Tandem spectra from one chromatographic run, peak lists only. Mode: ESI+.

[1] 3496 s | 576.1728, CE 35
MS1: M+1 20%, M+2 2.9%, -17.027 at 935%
s [> 50 %]: [395.1329]
m [10–50 %]: [530.2506, 557.4909, 558.5303]
w [≤ 10 %]: [351.2584, 487.4562, 531.4132, 567.2921]

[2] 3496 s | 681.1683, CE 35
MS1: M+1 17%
s [> 50 %]: [301.1198, 549.2177]
w [≤ 10 %]: [286.1671, 463.1057, 595.2383, 662.2970]

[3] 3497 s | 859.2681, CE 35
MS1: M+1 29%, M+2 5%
s [> 50 %]: [271.0738, 519.1312]
m [10–50 %]: [520.2344]
w [≤ 10 %]: [272.1003, 433.1225, 611.3200, 841.4818]

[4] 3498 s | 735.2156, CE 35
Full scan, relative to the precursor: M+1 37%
s [> 50 %]: [271.0976, 519.1339]
w [≤ 10 %]: [433.1601, 487.3376, 649.2324]

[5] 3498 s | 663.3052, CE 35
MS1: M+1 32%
s [> 50 %]: [631.2858]
m [10–50 %]: [448.3348, 506.1959, 613.3754]
w [≤ 10 %]: [401.2227, 474.2974, 492.1929, 595.3126, 627.2136, 645.2951]

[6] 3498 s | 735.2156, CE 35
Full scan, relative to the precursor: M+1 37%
s [> 50 %]: [271.0820, 519.1944]
m [10–50 %]: [272.1931]
w [≤ 10 %]: [433.1838, 487.2820, 520.1219, 649.1692]

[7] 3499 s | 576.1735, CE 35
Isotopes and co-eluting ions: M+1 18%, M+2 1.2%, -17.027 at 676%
s [> 50 %]: [395.1993, 558.4351]
m [10–50 %]: [271.1724, 508.6071, 530.3763, 535.3014, 539.6373, 541.3121, 557.4537, 559.1177, 563.3898]
w [≤ 10 %]: [307.1975, 487.3038, 493.9730]

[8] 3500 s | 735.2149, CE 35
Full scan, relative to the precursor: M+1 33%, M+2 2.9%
s [> 50 %]: [271.0536, 519.1396]
w [≤ 10 %]: [433.1645, 487.3110, 649.1935]

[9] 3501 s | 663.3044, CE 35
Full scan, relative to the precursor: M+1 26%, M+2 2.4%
s [> 50 %]: [631.2595]
m [10–50 %]: [448.3137, 506.2766, 613.3721]
w [≤ 10 %]: [474.2950, 492.1923, 587.3165, 627.3149, 645.2208]

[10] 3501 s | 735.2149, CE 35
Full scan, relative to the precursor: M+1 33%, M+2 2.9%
s [> 50 %]: [271.1094, 519.1870]
m [10–50 %]: [272.1958, 520.1797]
w [≤ 10 %]: [487.2859, 649.1098]

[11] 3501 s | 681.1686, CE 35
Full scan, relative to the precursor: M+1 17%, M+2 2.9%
s [> 50 %]: [301.0881]
m [10–50 %]: [549.2291]
w [≤ 10 %]: [286.1152, 595.1927, 662.2747]

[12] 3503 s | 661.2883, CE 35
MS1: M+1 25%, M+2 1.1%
s [> 50 %]: [643.3604]
m [10–50 %]: [611.2613, 629.2059, 642.6849]

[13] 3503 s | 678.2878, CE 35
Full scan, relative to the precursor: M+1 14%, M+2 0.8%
s [> 50 %]: [531.1710, 659.2453, 660.2646]
m [10–50 %]: [315.1876, 319.1836, 337.0947, 456.1249, 513.2902, 549.1948, 603.4199, 642.3114, 645.1691]
w [≤ 10 %]: [301.2233, 438.3600]

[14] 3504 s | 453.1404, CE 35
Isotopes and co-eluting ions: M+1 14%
s [> 50 %]: [146.9828]
m [10–50 %]: [271.2646, 291.0781, 351.3521, 435.2431]
w [≤ 10 %]: [233.1239, 259.3162, 273.1342, 309.2060, 409.2886, 434.1508]

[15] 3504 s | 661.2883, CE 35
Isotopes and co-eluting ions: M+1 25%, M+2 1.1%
s [> 50 %]: [631.2662]
m [10–50 %]: [271.0929, 448.3032, 506.2711, 613.3359, 645.3900]
w [≤ 10 %]: [401.2891, 474.3130, 492.1487, 595.3751, 627.3284, 644.4520]

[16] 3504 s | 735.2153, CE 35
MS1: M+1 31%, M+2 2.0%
s [> 50 %]: [271.0943, 519.1495]
m [10–50 %]: [272.0754, 520.1428]
w [≤ 10 %]: [487.2684, 649.2006]

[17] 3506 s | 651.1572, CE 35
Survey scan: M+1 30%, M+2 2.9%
s [> 50 %]: [271.0828, 519.1578]
w [≤ 10 %]: [433.1682, 475.1279, 565.0994]

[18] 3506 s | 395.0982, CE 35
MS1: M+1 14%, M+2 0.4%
s [> 50 %]: [146.9168]
m [10–50 %]: [291.1671, 377.1960]
w [≤ 10 %]: [118.9794, 165.0451, 231.0785]

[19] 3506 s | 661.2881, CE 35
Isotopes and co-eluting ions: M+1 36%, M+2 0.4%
s [> 50 %]: [643.1925]
m [10–50 %]: [611.2136, 629.2978]

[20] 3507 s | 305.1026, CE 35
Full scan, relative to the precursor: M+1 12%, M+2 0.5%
s [> 50 %]: [203.0190]

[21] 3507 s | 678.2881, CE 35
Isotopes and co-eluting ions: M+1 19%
s [> 50 %]: [513.2168, 531.2393, 549.2536, 660.3691]
m [10–50 %]: [301.2328, 315.1539, 319.1410, 337.1971, 456.2319, 603.4178, 627.2692, 641.2756, 642.3727, 659.2674]

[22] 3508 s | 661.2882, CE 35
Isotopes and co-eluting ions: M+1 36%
s [> 50 %]: [643.4095]
m [10–50 %]: [611.3803, 629.3465, 642.7068]
w [≤ 10 %]: [508.3409, 628.3733]

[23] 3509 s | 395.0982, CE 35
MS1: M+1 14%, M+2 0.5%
s [> 50 %]: [146.9181]
m [10–50 %]: [291.1432, 377.3465]
w [≤ 10 %]: [119.0530, 165.0526, 231.0902, 376.7079]

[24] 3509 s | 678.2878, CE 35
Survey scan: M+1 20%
s [> 50 %]: [513.3502, 531.1654, 549.2072, 659.3224, 660.2425]
m [10–50 %]: [301.1602, 315.1249, 319.2490, 337.1765, 438.2637, 456.2784, 603.2822, 642.4870, 645.2320]

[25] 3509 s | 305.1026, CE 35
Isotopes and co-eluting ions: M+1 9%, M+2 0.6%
s [> 50 %]: [202.9560]

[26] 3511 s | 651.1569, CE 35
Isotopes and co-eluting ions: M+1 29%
s [> 50 %]: [271.0947, 519.1473]
w [≤ 10 %]: [433.1332, 565.2104]

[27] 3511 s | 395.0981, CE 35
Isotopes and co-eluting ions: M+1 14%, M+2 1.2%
s [> 50 %]: [146.9344]
m [10–50 %]: [291.1046, 377.2044]
w [≤ 10 %]: [118.9174, 165.0294, 231.0557]

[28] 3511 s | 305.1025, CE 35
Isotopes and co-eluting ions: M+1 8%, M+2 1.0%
s [> 50 %]: [202.9815]

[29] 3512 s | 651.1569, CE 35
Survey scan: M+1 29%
s [> 50 %]: [271.0764, 519.1552]
m [10–50 %]: [272.1456, 520.2448]
w [≤ 10 %]: [565.1450]

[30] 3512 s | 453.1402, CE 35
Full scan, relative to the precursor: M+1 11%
s [> 50 %]: [146.9792]
m [10–50 %]: [351.2627, 435.3686]
w [≤ 10 %]: [289.1436, 291.1688, 331.2077]

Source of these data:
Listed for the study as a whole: Petroselinum crispum, blank sample
Instrument: LTQ-FT (Thermo Fisher Scientific)
This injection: tissue: shoot; organism: Petroselinum crispum; cultivar: Paramount; treatment: cultivation shelf grown, 34S labeled
Data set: LC-MS analysis of parsley
